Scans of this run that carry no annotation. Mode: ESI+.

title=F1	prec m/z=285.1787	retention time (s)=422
118.1282 (5)
123.1096 (6)
125.0962 (7)
129.8238 (6)
136.0422 (3)
140.8995 (5)
178.8424 (4)
179.1939 (6)
191.1278 (3)
206.2049 (8)
221.1468 (6)
223.2027 (7)
231.2004 (3)
239.1963 (11)
242.2173 (11)
243.8121 (5)
253.1517 (12)
257.2213 (14)
285.1803 (100)

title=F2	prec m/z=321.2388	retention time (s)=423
92.9612 (12)
186.2152 (9)
208.0082 (7)
231.2095 (5)
241.1066 (10)
251.1353 (10)
269.2263 (9)
273.1759 (16)
279.1558 (11)
284.3541 (5)
295.1509 (7)
297.1741 (12)
298.1848 (12)
300.3436 (17)
302.2645 (12)
319.1625 (6)
319.2254 (50)
319.7139 (14)
321.2398 (100)

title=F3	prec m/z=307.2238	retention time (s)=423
117.0663 (6)
144.0831 (5)
146.1210 (2)
146.9305 (2)
237.7681 (5)
263.1955 (12)
273.2713 (8)
275.0410 (12)
289.1839 (5)
289.2177 (9)
289.2482 (12)
289.9188 (13)
303.2237 (6)
305.1653 (21)
305.2069 (14)
307.2224 (100)

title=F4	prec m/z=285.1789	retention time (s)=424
113.8436 (7)
115.0743 (5)
125.1275 (7)
153.1323 (3)
165.1059 (8)
165.1289 (5)
177.1273 (4)
184.8490 (7)
206.1925 (4)
219.2185 (4)
224.2062 (5)
225.2115 (5)
227.7575 (5)
239.1968 (6)
240.7824 (6)
244.8016 (3)
245.1879 (5)
257.1960 (5)
257.2216 (6)
262.7122 (5)
283.1475 (4)
285.1805 (100)

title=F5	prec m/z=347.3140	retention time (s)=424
113.8712 (100)
133.0848 (61)
151.0952 (86)
152.9673 (54)
165.0138 (11)
253.1171 (23)
287.1806 (59)
306.2224 (61)
319.1451 (55)
321.1464 (84)
333.2679 (70)
345.2033 (73)
345.2477 (70)
347.3127 (96)

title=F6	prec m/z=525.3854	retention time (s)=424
173.0008 (11)
235.2157 (12)
277.2970 (15)
279.9781 (13)
281.1816 (12)
284.1464 (12)
285.1786 (100)
286.1793 (40)
287.1927 (14)
292.0206 (16)
301.1654 (18)
301.2069 (11)
303.9315 (17)
329.2145 (16)
359.1230 (11)
406.3272 (11)
465.2164 (12)
473.7640 (13)
483.1918 (25)
503.6133 (14)
522.3107 (30)
523.3256 (13)

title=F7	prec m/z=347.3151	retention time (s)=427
122.9440 (76)
151.0961 (66)
278.1890 (45)
307.2224 (55)
308.1406 (46)
309.1967 (23)
321.8348 (73)
331.2395 (62)
345.2272 (100)
345.2584 (35)

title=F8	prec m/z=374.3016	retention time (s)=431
107.0873 (6)
114.0898 (8)
161.0389 (8)
217.0849 (12)
271.0807 (7)
275.1924 (9)
295.2497 (11)
304.0591 (8)
305.2159 (9)
307.1487 (8)
307.2150 (14)
331.1557 (12)
333.2392 (10)
336.1472 (7)
344.1936 (9)
353.1500 (9)
355.3790 (10)
358.2777 (12)
358.9599 (9)
372.1646 (8)
372.3867 (13)
374.3034 (100)

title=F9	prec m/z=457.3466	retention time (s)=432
121.0972 (8)
129.0856 (7)
144.0759 (10)
187.1752 (11)
211.2079 (12)
230.2172 (8)
281.2548 (18)
286.2165 (9)
323.2028 (9)
329.1744 (9)
348.2270 (9)
352.3579 (9)
352.3676 (8)
361.1736 (7)
377.2154 (8)
387.2310 (7)
423.3558 (8)
431.1599 (7)
441.3195 (6)
454.2999 (6)
455.1869 (6)
457.3508 (100)

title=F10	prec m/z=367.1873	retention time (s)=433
119.0037 (8)
121.1038 (8)
123.9967 (8)
134.1315 (9)
142.9394 (14)
189.0095 (6)
208.8242 (7)
224.1492 (8)
233.2356 (8)
246.0954 (8)
259.2907 (8)
264.0524 (6)
266.8607 (7)
285.1804 (9)
298.1951 (6)
324.3319 (7)
349.6808 (8)
365.1667 (6)
365.2030 (12)
365.2644 (44)
365.3311 (6)
367.1873 (100)

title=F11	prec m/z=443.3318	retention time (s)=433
260.1054 (8)
273.2910 (7)
323.2933 (6)
373.2597 (5)
374.3102 (7)
377.2695 (7)
377.3197 (7)
379.1041 (8)
388.2303 (7)
395.3213 (12)
397.1480 (5)
397.1915 (8)
398.2789 (4)
405.2242 (11)
415.2010 (3)
438.6602 (11)
438.7852 (3)
440.3124 (3)
441.1523 (7)
441.2192 (10)
443.3329 (100)

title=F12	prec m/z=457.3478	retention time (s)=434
156.9611 (14)
163.1069 (11)
171.0637 (15)
251.1734 (12)
274.2430 (15)
292.9736 (14)
323.2577 (13)
335.1890 (7)
343.2092 (10)
354.3637 (11)
365.9402 (14)
374.1295 (17)
391.1852 (13)
410.1836 (12)
417.2600 (14)
432.9309 (11)
454.3893 (9)
455.2959 (10)
455.3529 (9)
455.4208 (8)
457.3513 (100)

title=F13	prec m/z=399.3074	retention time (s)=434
168.2096 (12)
188.9905 (8)
278.2888 (3)
281.2416 (5)
328.2328 (4)
333.2387 (8)
352.3210 (6)
363.2420 (7)
363.3862 (8)
365.3199 (9)
380.3882 (12)
392.7101 (10)
397.2027 (25)
397.2843 (21)
397.4493 (5)
399.3072 (100)

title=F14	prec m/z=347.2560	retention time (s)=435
151.0972 (24)
178.8612 (12)
185.1359 (18)
223.8009 (18)
278.1526 (16)
279.1128 (12)
285.1671 (18)
295.1956 (2)
300.1404 (19)
338.9453 (12)
343.7404 (9)
345.1588 (7)
345.2314 (15)
345.2809 (12)
347.2555 (100)

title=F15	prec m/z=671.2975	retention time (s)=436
239.0898 (12)
312.1472 (12)
339.9207 (13)
361.4348 (12)
389.1566 (13)
396.2322 (13)
411.2081 (12)
485.3573 (13)
486.9152 (12)
499.3482 (12)
561.3124 (12)
589.4288 (35)
590.4348 (23)
591.3304 (13)
603.3192 (100)
604.3154 (53)
605.3080 (29)
607.1204 (12)
650.0519 (23)
650.3679 (14)
669.4138 (23)
671.2893 (29)

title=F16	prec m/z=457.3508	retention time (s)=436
203.1826 (19)
274.8596 (7)
276.8000 (11)
314.2006 (14)
328.9905 (12)
347.1807 (14)
355.2447 (10)
356.3109 (13)
381.2115 (11)
397.2074 (11)
416.2442 (12)
420.3882 (14)
427.1608 (6)
437.2817 (8)
454.8773 (14)
455.1887 (20)
455.2679 (8)
455.3061 (11)
455.3358 (32)
455.5567 (10)
457.3517 (100)

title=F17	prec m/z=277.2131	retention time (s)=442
100.0159 (2)
134.8678 (2)
135.1453 (16)
162.1347 (18)
162.2107 (14)
255.1284 (11)
257.3139 (8)
269.1317 (10)
277.2146 (100)

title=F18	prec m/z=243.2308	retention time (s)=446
94.0735 (10)
95.0839 (10)
96.0900 (10)
115.0720 (13)
117.0945 (11)
118.9493 (10)
121.1017 (12)
131.1072 (11)
139.1119 (10)
163.1345 (9)
163.1600 (9)
192.1857 (8)
195.1299 (9)
199.1680 (8)
201.1901 (9)
206.1977 (8)
207.2230 (11)
209.1923 (11)
219.1856 (8)
223.2143 (10)
241.1774 (12)
243.2317 (100)

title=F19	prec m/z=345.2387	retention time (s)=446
145.8731 (5)
151.1459 (4)
157.9048 (7)
160.1915 (2)
185.2087 (3)
206.9529 (3)
217.7470 (4)
220.2181 (3)
229.8102 (3)
234.2394 (6)
235.2305 (4)
236.2542 (5)
240.2386 (6)
266.2657 (5)
266.8668 (4)
273.1756 (4)
302.2245 (8)
327.3026 (6)
336.7314 (3)
343.1975 (6)
343.2572 (6)
345.2383 (100)

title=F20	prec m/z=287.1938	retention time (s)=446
131.0830 (13)
137.1353 (17)
186.9463 (13)
200.8174 (4)
243.2295 (28)
244.2337 (31)
245.2372 (7)
249.1330 (13)
284.7734 (12)
284.9851 (7)
285.1729 (22)
287.1964 (100)

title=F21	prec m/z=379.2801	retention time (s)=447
200.8852 (15)
209.0658 (12)
230.0820 (13)
284.9047 (11)
290.7156 (9)
293.1710 (15)
299.1537 (11)
299.1960 (14)
317.1636 (15)
321.1852 (13)
323.1357 (12)
329.1996 (17)
330.2223 (9)
331.2756 (20)
341.8937 (4)
359.2809 (6)
376.2379 (5)
377.1959 (9)
377.2307 (7)
377.3115 (11)
379.2797 (100)

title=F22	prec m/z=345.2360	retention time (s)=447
82.1099 (17)
121.0862 (10)
151.1460 (17)
151.8589 (12)
164.8423 (17)
197.1146 (7)
233.2263 (12)
240.2265 (9)
281.2379 (14)
287.2021 (15)
288.1997 (9)
289.8577 (5)
290.6953 (6)
299.1956 (12)
300.2021 (11)
323.3039 (11)
341.3088 (7)
341.9269 (7)
343.2236 (6)
345.2380 (100)

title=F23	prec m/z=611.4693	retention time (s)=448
135.1175 (25)
177.1050 (24)
179.1113 (23)
265.1563 (18)
285.2777 (22)
286.2905 (18)
330.2983 (19)
333.2456 (18)
351.2791 (27)
407.2539 (24)
415.2414 (18)
416.2560 (20)
420.1878 (17)
445.7205 (26)
479.7823 (18)
533.6700 (31)
562.6707 (17)
563.3365 (20)
567.4228 (25)
571.3911 (18)
608.3857 (18)
611.4785 (100)

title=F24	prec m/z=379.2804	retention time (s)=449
141.9480 (29)
170.8970 (13)
189.1682 (21)
222.1452 (16)
237.0504 (23)
250.0766 (16)
255.0488 (19)
267.0882 (14)
299.1533 (17)
300.1572 (22)
321.2315 (19)
337.9380 (13)
340.1806 (15)
345.3211 (17)
356.1790 (17)
358.2442 (16)
374.8455 (18)
376.3214 (16)
377.2616 (19)
377.2921 (16)
377.2995 (28)
379.2796 (100)

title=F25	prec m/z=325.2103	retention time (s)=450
141.1263 (6)
181.8573 (4)
197.9901 (4)
199.1653 (5)
208.9880 (4)
231.9332 (6)
243.2417 (6)
245.2374 (5)
256.9116 (4)
259.1688 (5)
277.2203 (12)
278.2172 (6)
280.2176 (6)
285.2137 (5)
287.1946 (7)
299.1752 (5)
300.1985 (4)
317.1919 (4)
323.1964 (4)
323.2547 (30)
323.3038 (4)
325.2106 (100)

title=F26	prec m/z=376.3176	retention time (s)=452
95.9946 (5)
205.2134 (5)
291.3102 (7)
309.1165 (6)
310.2443 (5)
311.1248 (3)
337.1868 (5)
337.9239 (5)
339.1617 (3)
351.3841 (7)
361.2269 (6)
376.3199 (100)

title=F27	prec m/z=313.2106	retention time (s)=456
76.9559 (14)
97.0623 (22)
137.1332 (21)
150.0616 (18)
172.1405 (21)
219.2066 (9)
233.2296 (18)
234.2398 (15)
249.2151 (18)
252.2595 (16)
265.1111 (14)
270.2659 (15)
282.2237 (7)
285.2309 (13)
287.8925 (15)
299.1962 (17)
306.7902 (14)
310.0373 (12)
311.1913 (13)
311.3072 (10)
313.2081 (100)

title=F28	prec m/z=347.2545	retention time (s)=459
76.9087 (3)
106.0765 (3)
107.9005 (3)
116.0691 (3)
126.9776 (3)
235.0170 (4)
238.2348 (4)
260.0989 (3)
273.7551 (3)
290.1052 (3)
305.1398 (3)
306.1349 (3)
308.1930 (3)
312.2348 (4)
314.2850 (4)
322.7065 (4)
325.1855 (3)
327.2819 (4)
340.2948 (4)
345.1844 (3)
345.2390 (16)
347.2538 (100)

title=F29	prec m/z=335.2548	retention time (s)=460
121.8694 (2)
129.0901 (8)
160.8321 (7)
217.8001 (12)
225.0321 (3)
242.8651 (5)
259.9160 (6)
270.2069 (8)
272.0815 (6)
277.1674 (7)
294.0065 (6)
313.2661 (8)
319.1766 (6)
321.3208 (6)
325.2070 (10)
332.1711 (2)
333.1367 (7)
333.1657 (9)
333.2021 (9)
333.2384 (5)
335.2537 (100)

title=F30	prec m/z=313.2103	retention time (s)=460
116.9930 (8)
119.1253 (6)
121.0998 (8)
129.0878 (8)
142.9386 (6)
153.1198 (9)
167.1374 (7)
184.8840 (6)
191.1801 (9)
192.1389 (7)
205.1874 (8)
211.1661 (6)
220.2361 (5)
251.2376 (8)
257.1414 (6)
258.8486 (6)
267.2346 (10)
288.0950 (5)
295.2911 (9)
296.3077 (8)
307.1771 (9)
313.2112 (100)

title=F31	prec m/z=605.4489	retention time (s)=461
158.9070 (17)
234.2214 (17)
267.1858 (23)
313.2159 (20)
318.8389 (19)
325.1783 (16)
325.2076 (100)
326.2211 (16)
341.1765 (20)
428.2182 (16)
470.7963 (16)
472.1922 (23)
479.3422 (20)
483.3683 (22)
493.2905 (16)
574.8340 (22)
584.4851 (17)
590.3236 (20)
602.4260 (16)
602.8707 (25)
603.3173 (17)
603.4198 (96)

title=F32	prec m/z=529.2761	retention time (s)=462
125.9348 (12)
142.9326 (14)
193.1448 (12)
223.1286 (9)
234.1608 (12)
243.0795 (12)
265.1373 (10)
287.1942 (12)
292.9057 (12)
293.2600 (11)
299.2068 (15)
313.2032 (9)
345.2477 (11)
368.4041 (8)
461.1787 (10)
463.1885 (10)
465.1867 (11)
470.1408 (13)
493.3089 (9)
505.1735 (12)
526.4534 (10)
529.2740 (100)

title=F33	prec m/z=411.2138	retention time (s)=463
132.9861 (11)
141.0013 (22)
142.9329 (11)
175.0356 (10)
180.8739 (15)
251.1830 (10)
266.1559 (10)
277.2408 (15)
293.2158 (11)
295.1479 (13)
302.2061 (13)
309.9605 (13)
313.2137 (14)
331.1639 (15)
344.2389 (12)
354.1167 (9)
363.1853 (12)
396.9896 (9)
408.2782 (14)
408.3559 (9)
409.2723 (11)
411.2148 (100)

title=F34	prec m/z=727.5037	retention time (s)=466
226.9500 (17)
244.8887 (20)
275.1666 (17)
337.1084 (19)
345.2328 (14)
346.2505 (14)
399.2095 (13)
400.2079 (14)
409.1604 (14)
411.2162 (14)
589.1545 (14)
631.0446 (15)
649.4478 (17)
656.9015 (16)
661.3470 (13)
692.6182 (22)
694.4530 (14)
694.9510 (22)
706.7484 (15)
725.0940 (19)
725.5147 (18)
727.5026 (100)

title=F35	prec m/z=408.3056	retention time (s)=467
106.8631 (19)
107.0792 (21)
108.0432 (24)
178.1192 (24)
187.1425 (20)
206.1576 (46)
219.1181 (35)
221.1320 (19)
221.1695 (100)
222.1818 (27)
236.1588 (22)
239.1543 (22)
249.1145 (20)
249.1836 (20)
249.2150 (21)
250.1736 (64)
266.1712 (22)
305.0981 (24)
361.3362 (23)
406.2861 (19)
406.2996 (18)
406.3075 (22)

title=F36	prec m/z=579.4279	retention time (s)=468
255.2269 (6)
284.1327 (7)
299.1892 (5)
301.2104 (47)
302.2138 (16)
303.2203 (6)
304.2158 (5)
307.2643 (7)
325.1676 (5)
371.2347 (6)
410.7680 (6)
442.2544 (7)
443.2156 (6)
444.2176 (8)
472.2917 (7)
535.3472 (5)
537.3456 (5)
541.1077 (6)
576.4678 (6)
576.5315 (6)
576.8708 (5)
579.4340 (100)

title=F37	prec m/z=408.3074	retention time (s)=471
164.1124 (14)
165.0878 (13)
192.1362 (12)
193.1472 (11)
206.1237 (13)
206.1507 (12)
209.1580 (17)
220.1682 (14)
221.1744 (100)
222.1784 (19)
236.1603 (24)
238.1642 (13)
250.1761 (65)
251.1807 (32)
261.2140 (14)
266.1690 (16)
267.1811 (14)
339.2193 (12)
356.8632 (15)
362.3070 (21)
367.1899 (12)
406.3251 (19)

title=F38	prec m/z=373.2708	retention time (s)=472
234.9073 (18)
263.2284 (6)
270.7045 (10)
301.2169 (17)
307.2469 (19)
332.1675 (19)
333.0895 (25)
370.9370 (10)
371.1670 (14)
371.2191 (30)
371.2557 (25)
373.2748 (100)

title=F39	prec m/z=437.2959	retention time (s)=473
185.0411 (6)
211.8001 (9)
299.1927 (7)
301.2169 (11)
319.2123 (5)
326.0008 (5)
327.2130 (11)
352.2909 (14)
355.3125 (9)
361.7072 (5)
367.1709 (6)
367.2776 (9)
369.1911 (8)
373.1790 (4)
377.2463 (7)
381.2891 (8)
395.1868 (12)
395.2162 (13)
433.7427 (4)
435.2777 (5)
435.3125 (9)
437.2960 (100)

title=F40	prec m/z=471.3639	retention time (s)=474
176.9948 (7)
263.1349 (7)
266.9747 (6)
267.9446 (1)
333.3405 (6)
363.2534 (8)
402.2771 (3)
402.3650 (4)
406.3150 (6)
406.3489 (7)
406.7565 (7)
407.3227 (4)
426.4495 (2)
436.3334 (7)
447.5297 (7)
469.2994 (7)
469.3727 (4)
471.3679 (100)

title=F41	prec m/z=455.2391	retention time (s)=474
128.8393 (5)
142.9340 (7)
258.2536 (5)
317.2314 (9)
321.1214 (6)
330.1793 (6)
348.6508 (4)
384.9317 (7)
388.1836 (5)
421.3723 (5)
449.3124 (6)
452.2493 (3)
453.0497 (5)
453.2784 (3)
455.2413 (100)

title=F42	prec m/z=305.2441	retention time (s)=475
143.0911 (37)
183.1779 (46)
193.1199 (39)
195.1304 (37)
207.1396 (23)
223.1643 (26)
235.1334 (78)
235.1700 (32)
247.1334 (30)
255.1287 (20)
265.2637 (43)
272.9033 (22)
289.2655 (35)
303.1444 (23)
305.2429 (100)

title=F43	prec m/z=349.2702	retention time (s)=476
143.9256 (4)
176.9711 (6)
203.0154 (3)
223.8963 (4)
271.9802 (6)
281.1383 (4)
291.1745 (5)
315.2636 (5)
324.1818 (4)
325.1465 (1)
333.0573 (6)
342.6566 (3)
347.1409 (5)
347.1904 (6)
347.2180 (6)
347.2584 (21)
347.2959 (3)
349.2721 (100)

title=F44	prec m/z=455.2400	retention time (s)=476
142.9414 (14)
214.1327 (5)
219.8821 (7)
295.2471 (5)
312.9039 (4)
335.3131 (6)
337.9203 (5)
347.2810 (5)
363.2271 (7)
375.2817 (8)
384.2957 (4)
387.2550 (8)
399.1856 (4)
419.0551 (8)
425.3448 (4)
439.3613 (6)
451.5515 (3)
453.2363 (5)
453.3041 (5)
453.3380 (5)
453.3804 (5)
455.2404 (100)

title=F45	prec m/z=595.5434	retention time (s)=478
99.0547 (34)
102.0484 (31)
105.1356 (26)
117.0770 (32)
142.0571 (30)
160.1689 (23)
226.9484 (25)
283.1202 (24)
298.2981 (23)
299.3027 (30)
301.6833 (23)
313.2061 (25)
327.2164 (28)
331.2321 (32)
463.2003 (27)
464.2034 (27)
493.2859 (26)
577.5319 (35)
578.5624 (40)
586.4178 (24)
593.3432 (26)
595.5463 (100)

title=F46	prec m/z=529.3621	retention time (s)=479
113.0338 (25)
201.1140 (24)
209.1840 (19)
227.1991 (27)
243.1477 (23)
284.7102 (20)
305.2166 (21)
327.2271 (26)
373.2215 (21)
389.2744 (19)
425.2584 (26)
431.2718 (22)
439.0023 (20)
452.3636 (21)
461.3268 (25)
463.2034 (37)
464.2012 (19)
483.3906 (24)
502.4659 (24)
526.3146 (27)
527.4175 (26)
529.3642 (100)

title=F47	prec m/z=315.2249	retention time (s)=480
109.0989 (12)
201.1875 (22)
222.2257 (20)
248.2390 (20)
251.0756 (11)
251.9373 (14)
252.2375 (17)
271.2682 (19)
272.2624 (20)
273.2602 (21)
299.2554 (17)
315.2250 (100)

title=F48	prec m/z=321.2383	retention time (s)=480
173.0898 (18)
184.8842 (14)
197.1316 (22)
267.7101 (19)
285.2545 (16)
293.0725 (16)
319.1608 (25)
319.2339 (19)
321.2401 (100)

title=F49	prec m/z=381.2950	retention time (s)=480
109.0615 (8)
150.0983 (8)
212.2204 (6)
225.1040 (6)
246.1050 (6)
250.1556 (6)
281.1716 (8)
315.2278 (10)
315.2776 (8)
316.2325 (6)
321.2462 (6)
338.3557 (9)
359.1908 (7)
362.8363 (5)
376.0067 (3)
378.3344 (6)
379.2866 (6)
381.2980 (100)

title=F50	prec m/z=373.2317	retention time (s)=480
111.1164 (12)
202.1880 (21)
236.1354 (16)
255.9240 (4)
255.9749 (2)
295.2675 (21)
300.8684 (4)
301.2212 (10)
305.2340 (9)
355.2598 (11)
355.3198 (9)
371.1644 (11)
371.2172 (14)
371.2478 (32)
373.2360 (100)

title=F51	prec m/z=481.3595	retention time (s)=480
140.0410 (14)
150.8356 (13)
169.2024 (16)
179.9355 (15)
228.2654 (13)
238.2197 (14)
257.2502 (15)
270.2824 (18)
280.2545 (15)
288.2913 (10)
306.6683 (12)
327.2204 (15)
361.3063 (11)
373.2139 (12)
397.0172 (10)
399.3286 (10)
415.3311 (12)
437.2111 (13)
478.2539 (10)
478.3976 (11)
479.3427 (12)
481.3641 (100)

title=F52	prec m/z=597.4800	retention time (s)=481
84.0876 (8)
145.9768 (8)
199.0533 (8)
220.2156 (8)
226.9472 (9)
239.2438 (8)
263.8522 (8)
288.1494 (7)
315.2232 (17)
327.2240 (100)
328.2332 (13)
329.2358 (10)
330.2444 (9)
463.1797 (9)
464.2169 (9)
507.2242 (7)
527.4039 (8)
530.9522 (10)
542.9663 (9)
577.5241 (10)
595.3885 (8)
595.5400 (23)

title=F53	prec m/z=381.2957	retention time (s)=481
90.9059 (7)
123.0367 (4)
195.8537 (7)
197.2516 (7)
223.1581 (6)
227.2770 (7)
295.9859 (6)
307.2260 (8)
310.8719 (9)
315.2264 (15)
316.2216 (5)
317.9015 (9)
321.7456 (3)
338.3298 (3)
340.2215 (8)
343.3012 (5)
345.3953 (5)
377.2850 (6)
378.3140 (3)
379.1662 (5)
379.3251 (5)
381.2973 (100)

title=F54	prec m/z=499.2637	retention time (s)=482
142.9362 (11)
226.9482 (13)
228.9544 (6)
245.1503 (5)
330.0164 (6)
348.7398 (5)
356.2656 (11)
362.9308 (5)
376.2921 (5)
380.7413 (5)
381.2746 (8)
382.2736 (9)
393.3175 (5)
395.3203 (5)
396.3073 (5)
413.2971 (9)
434.2485 (6)
439.3228 (5)
457.1807 (5)
496.3262 (6)
497.3628 (13)
499.2669 (100)

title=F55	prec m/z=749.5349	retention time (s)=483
226.9500 (4)
227.0550 (5)
271.1500 (5)
300.6818 (4)
395.2184 (4)
409.1642 (4)
425.2417 (5)
427.2017 (4)
499.2556 (4)
560.0302 (4)
603.3889 (6)
603.8877 (5)
685.4186 (4)
693.2726 (4)
697.7868 (5)
713.4518 (5)
714.4303 (4)
714.5686 (4)
716.4426 (6)
747.9730 (4)
748.0081 (5)
749.5364 (100)

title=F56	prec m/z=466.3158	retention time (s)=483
213.1288 (3)
217.2718 (3)
241.2271 (2)
297.7657 (2)
318.1570 (3)
387.2310 (3)
395.9706 (2)
397.1358 (2)
397.3302 (2)
401.2954 (2)
403.0676 (3)
420.8615 (3)
443.2953 (3)
456.3257 (3)
464.2134 (2)
464.4481 (2)
466.3171 (100)

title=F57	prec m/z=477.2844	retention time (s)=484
143.1003 (17)
150.0565 (12)
157.0980 (18)
207.1448 (10)
279.9375 (20)
316.2885 (5)
317.6989 (6)
339.0547 (11)
373.1478 (6)
394.8184 (6)
397.3310 (100)
397.3892 (15)
398.3267 (70)
399.3238 (10)
401.9770 (6)
407.3058 (7)
412.7223 (9)
475.3203 (11)
475.3629 (10)
475.3932 (7)
475.4236 (12)
477.2827 (16)

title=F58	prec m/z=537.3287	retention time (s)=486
197.1564 (15)
240.2387 (22)
253.2433 (30)
311.2963 (27)
315.2242 (22)
345.2285 (16)
361.2678 (15)
382.8448 (25)
399.2602 (20)
405.4843 (29)
467.2528 (34)
491.4662 (15)
493.2636 (16)
533.9364 (15)
534.0928 (16)
534.3274 (29)
534.3826 (19)
534.9579 (26)
535.2710 (25)
535.3516 (26)
535.3861 (23)
537.3286 (100)

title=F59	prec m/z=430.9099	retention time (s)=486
107.0482 (33)
158.9686 (41)
161.0087 (17)
226.9536 (100)
241.2084 (28)
303.2339 (32)
315.2523 (38)
383.2071 (21)
429.3154 (37)

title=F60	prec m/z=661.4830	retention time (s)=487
92.0232 (4)
217.0900 (4)
245.1129 (4)
298.1161 (4)
304.2297 (4)
353.2444 (15)
354.2373 (12)
360.1909 (5)
391.3268 (4)
395.2383 (4)
447.8831 (4)
501.3598 (4)
502.4255 (4)
515.8260 (4)
525.7867 (4)
528.8397 (5)
582.4919 (4)
587.6672 (4)
589.0720 (4)
594.3880 (4)
616.0685 (4)
661.4840 (100)

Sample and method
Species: Homo sapiens
Instrument: maXis
Preparation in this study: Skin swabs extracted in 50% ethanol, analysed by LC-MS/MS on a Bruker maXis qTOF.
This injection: material: facial skin swab; time: day 7
Title: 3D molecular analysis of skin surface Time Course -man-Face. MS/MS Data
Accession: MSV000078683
